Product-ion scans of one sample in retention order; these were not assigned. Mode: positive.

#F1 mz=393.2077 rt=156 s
144.0176:6 162.9761:7 192.8934:8 196.0321:6 199.1287:6 207.0064:6 235.9590:7 239.0812:6 248.9257:6 249.1204:8 254.9970:6 277.1007:8 282.9584:6 285.9086:6 294.8303:8 311.1689:7 312.1315:6 317.1193:8 319.1069:7 335.0315:8 349.0907:6 383.2905:7 393.2102:100

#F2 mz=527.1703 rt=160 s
161.9210:5 194.9581:6 217.0934:6 233.1277:8 247.9346:6 265.9454:8 268.1243:7 274.0515:6 275.0814:100 276.0880:23 278.0796:7 285.0580:6 287.1213:6 296.1954:5 321.1865:6 328.0924:7 328.9833:6 334.9624:5 367.9982:6 368.8347:7 368.8882:6 395.0562:6 403.8462:6 412.8419:6 439.9939:6 452.1320:6 473.1823:6 525.2852:36

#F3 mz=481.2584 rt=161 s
107.0951:6 157.0979:5 163.9761:5 166.0929:6 172.0389:5 194.0976:6 195.0997:5 199.0612:8 227.1082:5 239.1304:7 242.1620:5 247.9219:7 259.0616:6 275.0865:9 276.1077:5 283.1124:5 283.1448:5 285.0645:7 311.1373:6 323.1116:5 357.0855:5 366.9833:5 395.9030:6 401.9965:5 413.1855:5 417.0049:6 423.3567:7 481.2609:100

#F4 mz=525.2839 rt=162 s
164.9229:5 225.0435:5 256.7222:5 259.1256:5 269.0471:5 271.0813:6 272.6958:5 275.0824:100 275.1496:5 276.0855:23 281.1402:6 284.1581:4 291.0699:5 291.9907:6 300.8370:7 310.9513:5 321.0758:5 329.0951:5 329.1781:5 370.9703:5 376.9197:5 385.8858:5 387.1025:5 423.1025:5 423.1680:5 436.9225:6 448.2261:5 525.2891:53

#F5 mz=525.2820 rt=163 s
160.0776:4 168.1226:4 230.0808:4 257.0986:5 260.9934:5 274.8393:5 275.0274:4 275.0823:100 276.0816:18 279.9435:5 283.1490:5 286.0262:5 288.9111:4 293.1009:5 315.0529:5 331.0438:6 339.8275:5 351.0230:4 368.9797:5 370.8782:5 372.1517:5 379.0128:5 385.0457:5 403.1303:5 428.2429:5 514.2613:6 523.2574:9 525.2893:28

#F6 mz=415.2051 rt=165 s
132.8463:4 135.0805:4 140.0523:5 175.0800:4 185.1100:4 204.0704:4 205.0809:4 217.0931:4 219.0150:5 219.0981:100 220.1019:12 221.1080:5 222.1183:4 228.1048:4 237.1110:18 239.1118:4 245.0131:5 253.1316:4 295.0693:4 295.1104:4 309.9973:4 313.1799:4 319.1351:5 347.1485:4 384.7058:4 413.2136:6 413.2540:4 415.2040:11

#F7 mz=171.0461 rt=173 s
69.0157:6 91.0529:20 92.0610:6 97.0611:7 99.0811:7 100.0781:8 104.0445:7 107.0485:14 108.0604:7 109.1043:10 111.0041:7 111.0421:6 120.0089:8 130.0075:6 131.9991:14 133.0438:6 138.0265:8 142.0138:7 143.0211:8 150.0672:8 151.1124:9 152.0521:25 153.0143:7 154.0311:8 154.0524:7 165.0513:7 169.0504:6 171.0469:100

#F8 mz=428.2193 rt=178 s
106.0741:5 140.0514:7 141.0526:5 167.0716:5 180.0657:5 189.1310:5 208.0799:8 227.1473:5 232.0777:7 236.0753:5 242.0847:5 257.1881:5 273.1464:5 294.1543:5 305.1673:7 318.2509:5 345.1681:5 353.1219:5 358.1877:9 375.2161:13 376.2131:7 380.1220:5 389.0160:5 391.2249:6 395.1944:5 408.2169:8 413.2343:5 428.2226:100

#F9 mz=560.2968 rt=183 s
145.0990:5 165.1273:8 187.1028:5 202.1165:7 217.1196:6 242.1166:8 253.1369:7 275.0797:6 275.2980:5 290.1391:5 291.1534:6 308.1990:8 319.1299:5 321.1791:5 343.1704:5 360.2399:5 400.2397:5 412.2445:31 413.2531:9 414.2627:8 429.1494:5 462.2279:37 463.2331:18 464.2258:5 524.2969:5 558.1998:5 558.2728:5 560.3019:100

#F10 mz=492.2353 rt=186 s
52.0248:5 135.0666:6 140.0522:9 157.0744:9 160.0698:5 161.0280:5 189.0868:5 201.1159:5 202.1204:7 240.1190:6 258.1479:13 279.2111:6 287.0938:5 301.1782:12 330.2034:10 335.1877:5 348.1761:5 376.1855:6 393.1315:5 400.0909:6 413.2009:6 430.0728:5 458.2068:7 460.2111:7 473.0156:10 475.3033:6 490.2246:22 492.2376:100

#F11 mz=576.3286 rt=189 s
140.0548:6 157.0781:6 202.1175:14 211.1097:7 212.0884:6 219.1362:9 292.1368:8 307.1924:8 319.1499:8 337.1991:7 343.2262:8 346.2340:7 349.0948:6 359.2100:6 395.0367:8 396.1054:7 396.2529:7 398.2621:7 425.0701:9 428.2753:44 429.2821:7 460.2623:8 465.6673:6 478.2581:51 479.2642:14 480.2498:8 574.4127:6 576.3335:100

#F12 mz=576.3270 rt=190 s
127.0776:6 140.0529:6 173.1005:6 183.1203:7 202.1219:8 240.1381:6 267.1673:8 289.1382:6 308.6678:6 322.2183:6 359.2251:6 384.2523:14 398.2547:5 422.1960:5 428.2762:23 429.2832:11 448.2212:10 464.1226:6 478.2520:34 479.2190:7 479.2673:12 489.1724:6 493.2169:5 496.1470:5 496.2756:5 574.1705:7 574.2842:6 576.3304:100

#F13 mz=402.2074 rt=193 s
105.0681:11 121.0671:10 125.0292:11 138.9522:16 140.0526:100 152.0519:50 153.0602:12 158.0849:11 168.0488:15 179.0987:11 191.1150:12 194.0666:20 235.1071:11 302.1178:22 326.1490:15 354.1556:18 356.1960:13 370.1840:20 372.1630:16 372.1973:11 374.2141:12 382.1852:11 385.0598:18 386.1771:26 386.2158:32 387.2194:15 388.2318:11 400.2274:20

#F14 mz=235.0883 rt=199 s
70.9987:8 93.0661:7 96.0422:8 98.0052:7 105.0659:6 125.0306:6 137.0607:7 140.0523:100 142.0494:7 147.9487:6 151.0339:7 152.9427:6 158.1553:6 159.1197:7 161.1317:7 170.9573:6 176.0135:8 188.0589:8 189.0934:6 190.0625:7 195.0969:6 196.0905:7 197.1062:9 202.0909:7 216.1032:8 220.0736:6 233.1220:8 235.0900:53

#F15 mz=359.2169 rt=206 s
81.8946:5 105.0721:3 135.1131:3 140.0509:7 158.0022:3 164.0399:3 165.0993:3 167.1024:3 172.0886:4 181.1086:3 183.1159:3 195.1165:5 196.1631:3 201.1283:3 203.0054:4 213.1617:3 216.9409:3 251.0938:4 257.1466:3 281.1661:3 283.2015:3 288.0730:3 299.1516:4 339.1414:3 341.2490:3 357.1272:5 357.2018:13 359.2192:100

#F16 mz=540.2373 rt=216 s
140.0515:28 157.0784:12 169.1045:11 175.1128:10 183.0580:11 193.0785:10 195.1191:11 237.0698:10 279.1249:10 286.1608:11 292.1368:10 324.1962:10 325.0280:10 356.2622:10 361.7030:12 386.1944:11 389.0782:9 427.0622:21 428.2812:15 429.0648:14 461.0163:21 463.0264:29 465.0382:13 465.2243:10 498.5131:10 523.1190:17 538.3110:14 540.2408:100

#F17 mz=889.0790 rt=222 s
301.0974:55 317.0904:9 411.0660:9 413.0659:16 413.1440:12 414.0678:10 415.0589:11 427.0621:15 428.1877:12 429.0710:23 431.0507:12 444.2174:21 445.2304:11 447.0449:39 449.0430:51 450.0446:12 451.0424:19 458.1977:20 459.2017:16 460.2110:82 461.0244:39 461.2159:34 462.2136:18 463.0343:100 464.0406:19 465.0336:73 466.0322:11 467.0429:17

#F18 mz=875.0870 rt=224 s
140.0518:6 301.0978:91 302.0992:17 303.0963:5 411.0658:21 412.0704:7 413.0645:24 414.0690:6 444.2146:5 447.0428:62 448.0483:16 449.0395:100 450.0417:21 451.0360:47 451.0987:7 452.0397:7 453.0298:6

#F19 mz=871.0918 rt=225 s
140.0516:5 301.0974:79 302.1004:10 411.0652:32 412.0667:7 413.0645:13 442.1995:5 444.2166:7 445.0512:3 445.2187:6 447.0433:100 448.0435:16 449.0404:82 450.0442:9 451.0382:14 451.0974:5

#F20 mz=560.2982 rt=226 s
140.0535:23 165.0886:9 183.0549:12 202.1184:13 225.1086:8 281.1995:9 301.1793:21 315.1921:27 316.1896:17 330.1962:11 363.2122:9 381.0641:9 414.2560:14 416.2969:9 417.2557:9 438.2368:9 447.0439:11 448.0475:11 449.0398:17 460.2118:15 478.2224:100 479.2251:44 480.2307:16 481.0298:14 496.9743:8 507.2708:9 557.0591:9 560.3015:51

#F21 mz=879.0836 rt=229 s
301.0969:100 302.0989:23 303.0955:15 377.1073:4 379.0967:4 411.0659:12 413.0655:12 414.0663:9 415.0661:9 437.1917:14 438.2148:8 441.1911:4 447.0422:27 448.0447:11 449.0405:100 449.1224:4 450.0445:30 451.0372:80 452.0414:22 453.0372:22 454.0351:5 455.2354:4 456.1837:5 458.1940:21 459.1936:5 459.2323:5 460.2070:18 879.0780:5

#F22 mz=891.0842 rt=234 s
279.1208:9 301.0982:80 302.0994:10 303.0864:6 317.0910:9 391.0801:10 393.0796:9 411.0627:18 413.0607:10 427.0604:24 428.0605:6 429.0576:28 430.0784:8 431.0619:13 447.0422:71 448.0454:17 449.0394:67 450.0398:18 451.0375:40 453.0367:10 460.2092:8 463.0346:70 464.0399:15 465.0351:100 466.0375:25 467.0374:35 468.0424:12 469.0349:7

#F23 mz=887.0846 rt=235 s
140.0553:6 301.0974:72 302.0989:15 391.0796:10 411.0654:19 413.0630:7 427.0616:23 428.0618:6 428.0956:7 429.0620:13 430.0656:5 445.0490:7 447.0420:66 448.0435:20 449.0390:57 450.0437:15 451.0337:22 457.2094:5 458.1934:17 459.2022:7 460.2064:11 463.0378:100 464.0353:14 464.0714:6 465.0341:79 466.0396:14 467.0321:11 469.0373:6

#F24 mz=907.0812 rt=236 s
301.1003:5 317.0929:5 391.0841:11 393.0813:9 427.0609:23 428.0645:10 429.0602:16 430.0624:7 431.0531:11 443.0675:4 444.0793:5 447.0460:5 450.0419:4 459.2037:4 460.2134:5 461.0160:8 463.0385:61 464.0450:14 465.0352:100 466.0410:20 467.0345:27 468.0328:10 469.0255:5 472.2077:8 479.0671:6 480.0722:7 481.0247:11 481.0569:8

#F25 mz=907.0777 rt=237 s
353.0678:9 391.0818:31 392.0840:7 393.0781:12 427.0616:69 428.0731:10 429.0569:50 430.0573:12 430.0907:20 431.0572:11 432.0508:7 441.0503:8 445.0926:9 449.0422:13 451.0386:7 461.0266:12 463.0365:78 464.0422:47 464.0574:19 465.0343:100 466.0403:35 466.0570:25 467.0304:48 468.0616:15 469.0248:15 479.0191:12 480.0285:8 481.0327:11

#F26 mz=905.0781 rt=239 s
179.0572:4 391.0837:21 392.0953:4 393.0847:6 425.0468:5 427.0613:30 428.0678:10 429.0595:22 430.0693:6 431.0511:4 447.0470:6 458.1982:4 460.2173:8 461.0274:15 462.0295:5 463.0375:100 464.0428:20 465.0356:96 466.0399:21 467.0349:28 468.0372:4 472.2122:6 474.2268:6 476.2272:5 477.0255:3 479.0348:6 481.0331:4 483.0367:4

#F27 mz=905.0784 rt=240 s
287.0871:4 391.0845:33 392.0874:9 393.0838:14 394.0826:3 411.0561:4 413.0616:4 425.0474:4 427.0625:58 428.0642:11 429.0595:38 430.0624:12 431.0603:12 449.0382:3 458.1996:5 461.0243:13 462.0255:3 463.0381:92 464.0416:19 465.0356:100 466.0419:21 467.0357:25 468.0410:3 469.0276:5 472.2092:3 474.2269:5 479.0308:5

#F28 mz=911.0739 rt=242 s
249.0650:5 391.0846:18 392.0872:12 393.0799:19 394.0862:5 427.0615:25 428.0622:7 429.0595:43 430.0627:16 431.0565:20 432.0576:4 442.2017:6 463.0364:30 464.0418:15 465.0370:100 466.0371:30 467.0345:72 468.0356:17 469.0330:10 470.0252:5 472.2136:7 473.2202:3 474.2275:18 475.2324:5

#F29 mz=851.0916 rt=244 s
271.0880:7 287.0837:6 375.2090:7 391.0828:25 392.0914:14 393.0793:12 409.0526:60 410.0572:22 411.0490:62 412.0497:13 413.0424:10 426.0372:6 427.0619:55 428.0661:9 429.0601:36 430.0607:13 430.2007:6 431.0681:12 444.2208:8 460.2167:6 461.0245:33 462.0199:7 463.0375:90 464.0381:27 465.0369:100 466.0400:21 467.0318:36 468.0389:11

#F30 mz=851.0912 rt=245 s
148.0210:6 287.0811:11 317.1007:7 387.0663:7 391.0834:24 393.0818:11 409.0513:100 410.0520:12 411.0486:36 412.0465:15 412.1864:6 413.0498:10 413.1920:7 414.0494:9 414.9582:9 425.0443:6 427.0604:32 428.0599:9 429.0577:27 431.0555:14 441.0563:7 461.0211:31 463.0331:90 464.0392:27 465.0339:72 466.0363:12 467.0355:22 468.0399:16

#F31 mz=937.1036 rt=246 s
387.1343:7 423.1110:15 424.1179:6 425.1040:4 426.1115:3 427.0627:7 458.1904:4 459.0869:35 460.0897:9 461.0196:3 461.0847:31 461.2084:4 462.0840:7 463.0431:9 463.0761:5 465.0312:6 467.0311:5 491.0819:3 495.0623:100 496.0660:17 497.0618:77 498.0643:16 499.0565:25 500.0547:7 501.0087:6 501.0481:6

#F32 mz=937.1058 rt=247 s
183.0564:4 359.1349:3 387.1366:4 423.1108:14 425.1082:11 429.0595:6 431.0475:3 459.0866:45 459.2328:3 460.0884:10 461.0860:28 462.0883:4 463.0334:11 463.0812:9 465.0376:4 467.0588:3 495.0646:100 496.0656:27 497.0618:99 498.0656:25 499.0602:28 500.0627:6 501.0095:4 501.0569:4

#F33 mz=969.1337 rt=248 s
102.8864:3 251.0871:6 375.1480:3 387.1374:6 392.0909:3 414.7115:3 423.1103:13 425.1091:4 426.1119:9 442.2004:3 459.0879:38 459.1701:3 460.0959:15 461.0839:29 462.0873:6 463.0425:8 463.0794:6 467.0224:4 492.2317:3 493.1626:4 495.0639:100 496.0620:21 497.0609:98 498.0684:21 499.0566:32 500.0559:7 501.0027:5 504.0049:3

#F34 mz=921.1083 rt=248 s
140.0520:7 393.0843:5 423.1109:17 424.1155:6 429.0605:6 442.1992:16 443.2048:9 444.2131:33 445.2130:19 447.0417:14 449.0406:11 459.0881:42 460.0916:6 461.0857:11 462.0887:10 463.0791:13 474.2296:8 479.0440:9 480.0683:6 480.1445:6 482.0898:6 483.0190:7 495.0627:100 496.0633:17 497.0617:70 498.0663:16 499.0608:25 500.0599:8

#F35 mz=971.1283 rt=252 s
95.1159:7 140.0517:9 188.0481:6 207.1375:6 383.0751:5 423.1122:10 424.1067:6 425.1165:8 447.2310:6 459.0869:51 459.1779:6 460.0894:8 461.0863:41 462.0902:9 463.0831:11 493.0620:11 495.0642:59 496.0691:11 496.9964:6 497.0616:100 498.0631:22 499.0161:7 499.0588:28 501.0081:7 501.0519:7 509.0786:5 517.3242:6 526.2136:8

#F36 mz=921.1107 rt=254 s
411.0632:11 423.1080:19 424.1202:12 425.1005:9 442.2050:14 443.2045:9 447.0425:24 448.0448:12 449.0355:29 451.0374:10 459.0873:42 460.0930:9 461.0842:36 462.0854:10 463.0353:37 465.0360:14 474.2224:14 475.2310:9 479.0281:8 481.0569:9 485.0100:12 495.0614:90 496.0637:33 497.0608:100 498.0644:14 499.0608:22 500.0551:14 501.0031:9

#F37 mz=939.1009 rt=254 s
207.1114:8 423.1106:13 425.1036:15 427.0630:13 429.0599:13 442.1919:9 458.2362:8 459.0884:31 460.0905:18 461.0208:16 461.0843:41 462.0764:9 463.0338:13 463.0723:10 464.0773:12 465.0378:12 474.2306:22 479.0117:8 495.0602:42 496.0668:21 497.0641:100 498.0640:22 499.0630:26 501.0067:14 502.0137:9 503.0115:15 513.0346:11 520.0520:10

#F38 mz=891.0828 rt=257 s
179.0620:25 205.1889:9 286.0527:7 298.9479:9 301.0937:12 302.0966:10 339.2000:10 393.0959:10 411.0667:36 412.0728:14 413.0616:27 427.0627:24 430.0621:8 433.0268:10 434.0686:7 442.1964:8 447.0430:71 448.0453:41 449.0413:100 450.0418:28 451.0381:47 452.0419:8 458.2333:16 459.2426:11 463.0356:17 465.0322:18 472.2066:9 474.2273:8

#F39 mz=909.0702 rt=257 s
179.0594:9 301.0976:14 337.0702:5 411.0647:35 412.0671:13 413.0652:34 414.0680:12 415.0621:10 442.2088:9 445.2233:5 447.0443:100 448.0452:8 449.0409:68 450.0409:17 451.0381:32 452.0360:10 453.0417:8 458.2340:11 463.0282:12 464.0407:6 465.0394:15 466.0386:8 466.1943:6 469.0160:6 474.2354:6 483.0226:14 485.0207:9 487.0177:8

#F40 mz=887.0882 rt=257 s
179.0592:11 249.0704:10 301.1003:8 331.1084:9 411.0656:43 412.0707:7 413.0656:38 427.0581:14 429.1858:8 442.1949:6 444.2103:8 447.0446:100 448.0468:22 449.0398:62 450.0455:25 451.0364:11 458.1910:7 458.2330:40 459.2362:9 460.2264:10 461.0202:20 461.2491:12 463.0308:22 465.0329:16 466.0328:8 474.2219:6 496.9127:7 497.0615:6

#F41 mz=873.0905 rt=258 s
179.0608:5 254.9903:3 279.1168:5 301.0997:13 337.0765:4 411.0679:51 412.0671:5 413.0652:42 414.0637:3 415.0627:4 416.0602:4 442.2065:4 444.2210:6 445.2209:4 446.2042:3 447.0444:100 448.0446:18 449.0406:89 450.0440:21 451.0386:44 452.0400:6 453.0381:7 458.2363:4

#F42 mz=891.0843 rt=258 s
179.0604:12 206.0411:7 301.0953:11 303.0923:12 409.0532:8 411.0673:42 412.0722:12 413.0622:36 414.0642:7 427.0554:9 427.0931:7 429.0623:8 442.2039:8 447.0443:71 448.0439:23 449.0403:100 450.0433:15 451.0354:27 452.0401:11 453.0341:10 460.2260:8 463.0350:15 464.1991:8 465.0375:25 465.1954:9 466.0355:7 467.0312:10 474.2292:9

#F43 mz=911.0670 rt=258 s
301.1000:10 341.0390:10 411.0668:58 412.0689:12 413.0637:41 414.0638:9 415.0560:9 428.2014:7 442.2042:8 444.2177:8 447.0430:93 448.0443:33 449.0411:100 450.0457:28 451.0372:61 452.0361:14 453.0280:10 469.0392:10 474.2292:13 481.0121:10 483.0240:10 485.0215:9 485.2156:8 486.1796:12 487.0094:11 490.2104:13 491.0530:10 909.0115:8

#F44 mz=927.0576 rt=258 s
273.0592:21 341.0372:19 412.0655:22 413.0639:16 415.0640:19 427.0578:15 447.0459:63 449.0398:78 451.0359:47 459.0840:51 461.0814:19 462.0900:16 463.0397:32 463.0945:17 465.0298:31 466.0329:18 475.2297:16 486.0272:16 495.0652:23 497.0636:100 498.0619:33 499.0166:22 499.0603:79 500.0653:22 501.0147:23 502.0078:17 503.0079:27 507.0742:17

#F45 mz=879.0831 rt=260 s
179.0605:9 256.9992:3 279.1171:3 301.0954:11 302.1009:8 338.0829:4 411.0673:20 412.0678:10 413.0629:37 414.0688:15 415.0613:10 416.0614:4 417.0634:3 442.2081:4 447.0427:28 448.0465:15 449.0413:100 450.0434:26 451.0370:83 452.0405:18 453.0375:16 454.0412:4 456.2146:4 457.2158:4 458.2381:14 460.2104:6

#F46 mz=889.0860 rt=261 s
179.0609:10 205.0372:5 301.0980:17 411.0679:33 412.0665:6 413.0620:35 414.0606:7 415.0613:6 425.2325:7 427.0578:6 428.0674:5 428.1859:6 429.0544:9 430.0812:5 447.0425:100 448.0493:22 449.0400:82 450.0445:15 451.0357:38 458.2292:6 459.2294:12 460.2118:16 461.2155:9 463.0346:32 463.2087:7 465.0366:24 466.0371:9 467.0315:8

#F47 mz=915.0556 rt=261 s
179.0603:12 301.0908:15 302.0996:9 341.0394:23 343.0336:12 411.0663:25 412.0678:10 413.0610:57 414.0611:16 415.0619:10 423.1137:10 427.0596:11 442.2037:10 447.0428:52 448.0486:19 449.0402:100 450.0429:41 451.0362:90 452.0414:25 453.0291:9 458.1975:11 459.0882:25 485.0194:22 487.0135:16 489.0078:9 491.0567:12 495.0672:63 497.0645:12

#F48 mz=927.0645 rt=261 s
375.0894:17 411.0684:37 413.0660:20 427.0558:32 428.0656:19 429.0605:18 439.0953:18 447.0429:29 449.0359:66 451.0363:64 459.0823:18 460.2144:18 461.0869:46 462.0967:17 463.0385:62 463.0737:26 465.0305:65 474.2285:28 483.0171:34 485.0152:58 495.0670:24 496.0685:19 497.0654:100 498.0659:43 499.0595:96 500.0563:35 501.0134:23 501.0603:18

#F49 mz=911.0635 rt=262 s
140.0512:5 179.0594:11 205.0446:4 256.9954:5 279.1164:8 301.1006:10 341.0355:5 375.0902:4 411.0654:42 412.0780:21 413.0651:39 414.0694:5 415.0619:10 447.0423:83 448.0462:26 449.0381:100 450.0415:24 451.0357:39 453.0343:8 465.0318:10 475.0527:5 475.2224:6 483.0275:9 484.0316:6 485.0191:10 486.2246:10 487.0234:11 489.0164:6

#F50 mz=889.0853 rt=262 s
301.0951:19 315.1179:11 355.1078:10 409.0526:11 411.0620:41 412.0714:17 413.0595:39 414.0680:11 415.0572:13 427.0585:18 428.1900:11 429.0606:16 445.2175:10 447.0413:100 448.0433:32 449.0402:89 450.0402:23 451.0363:23 452.0454:12 460.2137:26 461.0249:9 461.2162:16 463.0344:51 463.2063:10 464.0407:10 465.0389:29 467.0344:14 474.2225:11

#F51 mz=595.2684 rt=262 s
140.0521:25 142.0465:5 145.1035:6 157.0809:5 183.0585:12 225.0907:5 291.2016:5 302.1527:5 322.8676:5 353.1898:5 357.0582:5 406.1798:5 413.0671:5 458.2190:7 459.1609:5 460.1849:7 485.0056:6 488.2334:6 492.2520:5 499.0128:5 516.2296:5 578.0998:7 578.1497:8 579.0894:5 580.1033:7 580.2058:6 593.3132:5 595.2748:100

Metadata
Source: Cyanobacteria
MS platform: maXis
Preparation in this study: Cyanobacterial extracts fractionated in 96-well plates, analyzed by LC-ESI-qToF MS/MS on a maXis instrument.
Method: LC-ESI-qToF MS/MS, maXis
Project: Cyanobacteria
